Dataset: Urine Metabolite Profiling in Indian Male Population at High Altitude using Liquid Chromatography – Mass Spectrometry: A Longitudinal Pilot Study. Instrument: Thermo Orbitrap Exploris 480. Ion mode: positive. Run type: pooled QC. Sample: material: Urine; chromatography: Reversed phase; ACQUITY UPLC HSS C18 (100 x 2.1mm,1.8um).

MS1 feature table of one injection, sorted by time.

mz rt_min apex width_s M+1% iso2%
209.102 3.90 2.3e6 5 - -
222.113 3.90 2.3e6 5 - -
322.169 3.90 1.9e6 5 - -
567.315 3.90 1.7e6 9 29 -
423.187 3.91 4.8e6 5 22 -
218.043 3.91 4.6e6 5 8 -
440.214 3.91 2.9e6 12 21 -
254.114 3.91 2.4e6 6 - -
288.054 3.91 2.0e6 5 - -
114.066 3.93 1.4e7 10 - -
549.248 3.93 8.2e6 5 53 -
361.173 3.93 5.0e6 5 13 -
213.124 3.93 4.6e6 5 - -
173.081 3.93 3.9e6 6 9 -
233.152 3.93 3.2e6 6 - -
138.055 3.93 1.7e6 9 - -
223.108 3.95 6.1e6 5 11 -
553.168 3.95 4.0e6 4 - -
207.051 3.95 2.6e6 6 - -
260.059 3.95 2.4e6 9 - -
390.140 3.95 2.3e6 4 - -
189.103 3.95 2.1e6 5 - -
358.114 3.96 1.6e7 5 18 -
380.096 3.96 7.3e6 6 19 -
715.220 3.96 4.3e6 4 - -
580.215 3.96 2.0e6 4 - -
396.070 3.96 1.8e6 5 - -
108.045 3.96 1.8e6 5 - -
238.094 3.98 9.1e6 4 - -
223.100 3.98 5.9e6 5 - -
177.999 3.98 2.9e6 5 - -
438.198 3.98 2.2e6 12 24 -
197.129 3.98 1.8e6 6 - -
732.247 3.98 1.8e6 4 - -
382.137 4.00 6.8e6 4 - -
750.673 4.00 5.0e6 5 120 -
287.161 4.00 3.1e6 5 - -
356.171 4.00 2.5e6 4 - -
278.106 4.00 2.4e6 6 - -
309.143 4.00 2.3e6 5 - -
224.103 4.00 2.0e6 6 - -
263.103 4.00 1.9e6 6 - -
244.130 4.00 1.8e6 6 - -
357.105 4.01 1.1e7 5 - -
263.140 4.01 5.2e6 5 - -
281.107 4.01 2.9e6 4 - -
754.593 4.01 2.7e6 3 - -
162.055 4.01 2.1e6 6 - -
230.103 4.01 1.9e6 6 - -
754.844 4.01 1.8e6 5 - -
344.207 4.01 1.7e6 4 - -
316.224 4.03 1.5e7 5 16 -
435.162 4.03 1.5e7 5 20 19
297.181 4.03 8.2e6 5 17 -
296.136 4.03 8.1e6 4 14 -
271.075 4.03 6.1e6 5 - -
328.224 4.03 4.5e6 6 15 -
397.111 4.03 2.7e6 5 - -
351.032 4.03 2.3e6 4 - -
167.057 4.03 1.7e6 4 - -
180.088 4.04 1.7e7 4 - -
288.145 4.04 1.2e7 5 15 8
213.099 4.04 8.4e6 5 - -
185.104 4.04 4.8e6 5 - -
326.110 4.04 4.2e6 5 - -
281.187 4.04 4.1e6 5 - -
314.160 4.04 3.0e6 5 - -
276.054 4.04 2.0e6 5 - -
137.060 4.04 1.9e6 8 - -
547.865 4.04 1.8e6 5 59 -
297.145 4.06 1.3e7 6 15 -
229.119 4.06 4.4e6 6 - -
456.726 4.06 4.2e6 5 40 -
376.172 4.06 3.4e6 5 14 -
1106.480 4.06 2.5e6 4 80 -
223.145 4.08 9.1e6 4 - -
313.128 4.08 6.9e6 5 - -
181.085 4.08 3.3e6 4 - -
187.144 4.08 3.2e6 5 - -
361.173 4.08 3.2e6 6 - -
285.127 4.08 3.1e6 6 - -
1141.999 4.08 3.0e6 5 128 -
198.113 4.08 2.5e6 5 - -
334.113 4.08 2.4e6 4 - -
447.217 4.08 2.4e6 4 - -
643.093 4.08 2.3e6 3 - -
241.119 4.08 2.1e6 5 - -
643.293 4.08 1.8e6 3 - -
332.171 4.09 3.6e6 5 - -
310.093 4.09 2.7e6 6 14 -
533.240 4.11 1.5e7 4 22 -
255.134 4.11 1.3e7 5 16 -
551.209 4.11 6.5e6 5 27 -
412.166 4.11 4.3e6 5 18 -
201.124 4.11 3.3e6 7 - -
432.171 4.11 2.9e6 4 - -
243.134 4.11 2.8e6 5 - -
267.124 4.11 2.6e6 4 - -
605.220 4.13 1.6e7 5 28 -
165.055 4.13 7.4e6 5 10 -
327.069 4.13 6.8e6 6 12 -
183.065 4.13 6.3e6 5 12 -
359.098 4.13 4.9e6 5 19 -
238.108 4.13 4.9e6 6 - -
381.080 4.13 4.1e6 5 18 -
482.170 4.13 3.9e6 4 - -
155.071 4.14 5.6e6 5 - -
173.081 4.14 5.6e6 3 - -
160.097 4.14 5.4e6 6 - -
174.022 4.14 4.9e6 6 - -
742.206 4.14 4.1e6 4 32 -
156.012 4.14 3.5e6 5 - -
200.038 4.14 3.5e6 5 - -
137.060 4.14 3.4e6 3 - -
101.060 4.14 3.1e6 5 - -
385.113 4.14 2.2e6 4 - -
334.187 4.16 9.9e6 4 - -
115.076 4.16 7.1e6 6 - -
162.022 4.16 3.2e6 6 - -
329.081 4.16 3.1e6 5 - -
253.130 4.16 3.1e6 4 - -
618.785 4.17 3.0e6 4 60 -
273.145 4.17 3.0e6 5 - -
397.198 4.17 2.8e6 6 - -
171.066 4.17 2.8e6 5 - -
263.103 4.17 2.6e6 4 - -
107.049 4.17 1.8e6 6 - -
299.161 4.17 1.8e6 4 - -
224.129 4.19 8.9e6 5 13 -
362.157 4.19 8.3e6 5 15 -
225.135 4.19 4.7e6 4 - -
151.123 4.19 4.3e6 4 - -
292.086 4.19 3.9e6 4 - -
185.133 4.19 3.8e6 8 - -
683.652 4.19 3.3e6 5 97 -
324.120 4.19 1.8e6 8 - -
209.092 4.21 1.7e7 4 9 -
190.108 4.21 6.0e6 5 - -
197.056 4.21 4.9e6 5 - -
346.223 4.21 4.2e6 4 - -
334.162 4.21 4.0e6 5 - -
391.233 4.21 3.9e6 5 - -
197.081 4.21 3.5e6 5 - -
172.097 4.21 3.3e6 9 - -
459.173 4.21 3.0e6 4 - -
179.071 4.21 2.9e6 6 - -
256.076 4.21 2.7e6 4 - -
344.146 4.21 2.5e6 4 - -
230.187 4.21 2.5e6 7 - -
157.086 4.21 2.4e6 7 - -
374.109 4.21 1.9e6 5 - -
223.085 4.21 1.8e6 5 - -
279.065 4.21 1.7e6 5 - -
158.081 4.22 1.1e7 6 8 -
143.118 4.22 9.0e6 6 7 -
167.118 4.22 5.2e6 6 9 -
320.207 4.22 3.9e6 5 - -
436.230 4.22 3.1e6 5 - -
267.098 4.22 3.0e6 4 - -
412.182 4.22 2.6e6 5 - -
314.092 4.22 2.5e6 4 - -
346.114 4.22 2.2e6 5 - -
187.144 4.22 2.2e6 6 - -
241.119 4.22 2.1e6 6 - -
286.129 4.22 2.1e6 4 - -
422.167 4.22 2.0e6 4 - -
332.135 4.24 7.4e6 5 17 -
390.140 4.24 4.7e6 5 18 -
394.114 4.24 3.7e6 5 - -
139.123 4.24 3.6e6 5 - -
190.090 4.24 3.4e6 4 - -
433.146 4.24 2.8e6 5 - -
266.033 4.24 2.4e6 6 - -
218.082 4.24 2.2e6 5 - -
203.092 4.24 1.8e6 5 - -
262.075 4.25 9.8e6 5 8 -
231.134 4.25 8.0e6 5 - -
368.146 4.25 6.2e6 4 18 -
489.118 4.25 5.9e6 4 16 -
418.135 4.25 4.7e6 5 25 -
492.185 4.25 3.7e6 5 - -
234.080 4.25 2.4e6 6 - -
193.098 4.25 2.3e6 5 - -
392.120 4.25 2.1e6 4 - -
247.129 4.27 1.6e7 6 - -
297.181 4.27 1.1e7 8 11 -
724.334 4.27 4.6e6 4 126 -
385.125 4.27 3.7e6 5 - -
165.091 4.27 3.3e6 7 - -
313.104 4.27 3.3e6 4 - -
368.098 4.27 3.1e6 5 - -
301.050 4.27 2.9e6 5 - -
307.166 4.27 2.7e6 4 - -
743.341 4.27 1.9e6 4 150 -
183.102 4.29 6.6e6 5 12 -
195.113 4.29 4.4e6 6 - -
273.145 4.29 3.6e6 5 - -
418.173 4.29 3.5e6 4 - -
370.114 4.29 2.1e6 5 - -
312.058 4.29 2.0e6 4 - -
355.187 4.29 1.9e6 5 - -
427.245 4.29 1.7e6 9 - -
318.192 4.30 1.0e7 5 15 -
245.150 4.30 9.8e6 5 - -
277.119 4.30 9.8e6 6 14 -
661.803 4.30 9.2e6 5 51 -
409.209 4.30 5.3e6 4 22 -
441.224 4.30 4.1e6 4 22 -
170.082 4.30 3.8e6 5 - -
299.124 4.30 3.7e6 5 - -
285.145 4.30 3.5e6 5 - -
301.086 4.30 3.3e6 4 24 -
276.181 4.30 2.4e6 4 - -
340.224 4.30 2.3e6 5 - -
116.071 4.30 2.0e6 17 - -
228.135 4.30 1.9e6 5 - -
334.187 4.32 1.7e7 4 17 -
148.112 4.32 1.3e7 5 11 -
253.119 4.32 9.2e6 5 14 -
316.176 4.32 8.4e6 5 - -
195.066 4.32 6.0e6 5 10 -
215.092 4.32 6.0e6 4 - -
508.230 4.32 4.4e6 4 - -
165.139 4.32 2.8e6 5 - -
220.155 4.32 2.7e6 6 - -
396.187 4.32 2.5e6 5 - -
192.102 4.32 2.4e6 5 - -
126.055 4.32 2.4e6 5 - -
209.129 4.32 2.3e6 5 - -
271.129 4.32 2.2e6 5 - -
288.181 4.32 2.1e6 7 - -
259.202 4.34 1.0e7 5 13 -
219.113 4.34 7.4e6 4 - -
486.257 4.34 6.9e6 5 - -
312.102 4.34 6.1e6 4 - -
356.135 4.34 4.7e6 4 16 -
196.097 4.34 4.2e6 4 - -
328.187 4.34 3.9e6 4 - -
459.108 4.34 3.1e6 5 - -
176.107 4.34 3.0e6 4 - -
153.055 4.34 2.6e6 8 - -
275.124 4.34 1.7e6 5 - -
626.285 4.35 1.1e7 6 66 -
287.161 4.35 6.6e6 5 - -
303.200 4.35 6.2e6 5 - -
114.092 4.35 5.1e6 5 - -
633.803 4.35 3.9e6 5 63 -
311.124 4.35 2.0e6 4 - -
465.163 4.35 1.8e6 5 - -
174.113 4.37 9.8e6 5 - -
100.076 4.37 9.7e6 4 - -
160.097 4.37 7.9e6 4 - -
213.124 4.37 2.6e6 6 - -
442.208 4.37 2.4e6 7 28 -
393.170 4.37 2.2e6 5 - -
348.148 4.37 1.8e6 7 - -
304.176 4.38 1.5e7 5 12 -
332.171 4.38 9.2e6 4 13 -
346.114 4.38 7.6e6 5 17 -
127.039 4.38 4.8e6 7 - -
171.066 4.38 3.5e6 5 - -
107.049 4.38 1.7e6 4 - -
344.208 4.40 7.9e6 5 - -
726.835 4.40 5.0e6 5 57 -
412.158 4.40 3.2e6 4 - -
280.122 4.40 3.0e6 6 - -
330.083 4.42 1.7e7 5 16 -
326.145 4.42 7.2e6 5 - -
169.050 4.42 6.7e6 5 8 -
238.119 4.42 3.9e6 4 - -
369.151 4.42 3.6e6 5 - -
362.109 4.42 3.2e6 5 - -
215.139 4.42 3.1e6 5 - -
291.108 4.42 2.8e6 5 - -
136.062 4.42 2.8e6 5 - -
367.151 4.42 2.6e6 9 21 -
133.086 4.42 2.5e6 5 - -
168.113 4.42 2.4e6 4 - -
587.206 4.42 2.4e6 4 - -
151.087 4.42 2.3e6 4 - -
290.160 4.42 1.9e6 4 - -
345.082 4.42 1.9e6 5 - -
210.124 4.42 1.9e6 4 - -
209.118 4.42 1.7e6 5 - -
367.064 4.42 1.7e6 5 - -
150.055 4.43 1.5e7 5 - -
326.088 4.43 1.4e7 5 17 -
132.045 4.43 1.4e7 5 8 -
229.119 4.43 1.1e7 5 12 -
181.072 4.43 7.3e6 3 - -
343.114 4.43 5.8e6 5 16 -
348.070 4.43 4.5e6 5 - -
333.076 4.43 4.5e6 4 - -
201.033 4.43 3.0e6 4 - -
301.176 4.43 2.2e6 4 - -
242.052 4.45 1.7e7 5 7 8
238.057 4.45 7.6e6 6 - -
572.210 4.45 7.4e6 4 25 -
266.052 4.45 7.2e6 6 10 8
530.185 4.45 7.0e6 4 17 -
329.121 4.45 5.0e6 6 - -
196.046 4.45 5.0e6 6 - -
306.045 4.45 4.3e6 6 - -
327.156 4.45 4.1e6 4 - -
201.124 4.45 3.9e6 5 - -
385.234 4.45 2.5e6 5 - -
240.124 4.45 2.3e6 6 - -
286.140 4.47 1.2e7 5 11 -
377.248 4.47 1.2e7 11 22 3
163.051 4.47 6.0e6 5 - -
268.119 4.47 5.7e6 6 18 -
399.214 4.47 5.3e6 5 22 -
307.127 4.47 4.1e6 6 - -
239.149 4.47 3.9e6 4 - -
267.134 4.47 3.9e6 6 - -
269.150 4.47 3.7e6 5 - -
261.091 4.47 3.5e6 6 - -
124.040 4.47 3.1e6 6 - -
315.156 4.47 2.3e6 5 - -
182.058 4.47 1.9e6 4 - -
160.097 4.48 8.2e6 5 9 -
165.055 4.48 4.9e6 6 - -
197.092 4.48 4.4e6 7 - -
113.060 4.48 4.3e6 6 - -
280.049 4.48 3.7e6 5 - -
118.086 4.48 3.5e6 7 - -
142.087 4.48 3.2e6 5 - -
141.055 4.48 2.5e6 7 - -
159.065 4.48 2.0e6 5 - -
231.044 4.48 1.7e6 4 - -
474.174 4.50 1.3e7 4 21 -
302.160 4.50 8.9e6 8 15 -
114.092 4.50 8.1e6 5 - -
216.123 4.50 6.5e6 5 11 -
164.038 4.50 5.8e6 6 - -
151.076 4.50 3.9e6 5 - -
311.161 4.50 3.8e6 4 - -
348.177 4.50 3.1e6 5 - -
234.080 4.50 2.5e6 6 - -
1137.378 4.50 2.4e6 4 48 -
198.113 4.50 2.3e6 8 - -
341.081 4.50 2.1e6 4 - -
243.123 4.50 2.0e6 5 - -
362.145 4.50 2.0e6 5 - -
122.027 4.50 1.9e6 6 - -
281.106 4.50 1.8e6 5 - -
203.092 4.51 1.4e7 4 - -
192.106 4.51 6.4e6 5 - -
197.129 4.51 6.3e6 5 - -
276.054 4.51 4.8e6 6 - -
394.135 4.51 4.4e6 5 17 -
338.088 4.51 3.1e6 5 - -
128.107 4.51 3.1e6 5 - -
383.219 4.51 2.8e6 4 - -
376.125 4.51 2.5e6 4 - -
147.077 4.51 2.4e6 5 - -
200.092 4.51 2.3e6 7 - -
387.188 4.51 2.0e6 5 - -
221.102 4.51 1.8e6 4 - -
321.182 4.51 1.7e6 4 - -
253.129 4.53 7.8e6 4 - -
298.187 4.53 5.5e6 4 - -
294.101 4.53 5.1e6 5 - -
395.095 4.53 4.2e6 5 - -
275.111 4.53 3.8e6 4 - -
244.155 4.53 3.6e6 4 - -
609.780 4.53 3.0e6 5 51 -
156.113 4.53 3.0e6 5 - -
182.081 4.53 2.8e6 6 - -
253.116 4.53 2.7e6 4 - -
213.124 4.53 2.3e6 5 - -
129.066 4.53 2.1e6 12 - -
270.155 4.53 2.1e6 4 - -
189.124 4.53 2.0e6 6 - -
229.155 4.55 1.5e7 8 12 -
326.088 4.55 1.4e7 5 16 -
150.055 4.55 1.2e7 5 - -
132.045 4.55 1.0e7 5 - -
288.181 4.55 9.7e6 10 - -
226.071 4.55 8.9e6 5 - -
274.165 4.55 5.1e6 6 - -
348.070 4.55 4.2e6 5 - -
209.139 4.55 4.1e6 4 - -
132.102 4.55 3.0e6 4 - -
343.114 4.55 3.0e6 4 - -
208.145 4.55 2.7e6 4 - -
243.171 4.55 2.4e6 5 - -
290.197 4.55 2.1e6 8 - -
192.069 4.55 1.8e6 5 - -
129.055 4.56 1.5e7 3 11 -
146.060 4.56 1.1e7 4 - -
561.278 4.56 8.6e6 5 - -
318.167 4.56 7.1e6 5 18 -
316.176 4.56 3.4e6 5 - -
366.130 4.56 2.7e6 4 - -
234.134 4.56 2.7e6 7 - -
435.225 4.56 2.5e6 3 - -
442.208 4.56 1.8e6 5 - -
171.065 4.58 1.7e7 4 9 -
576.183 4.58 1.0e7 5 24 54
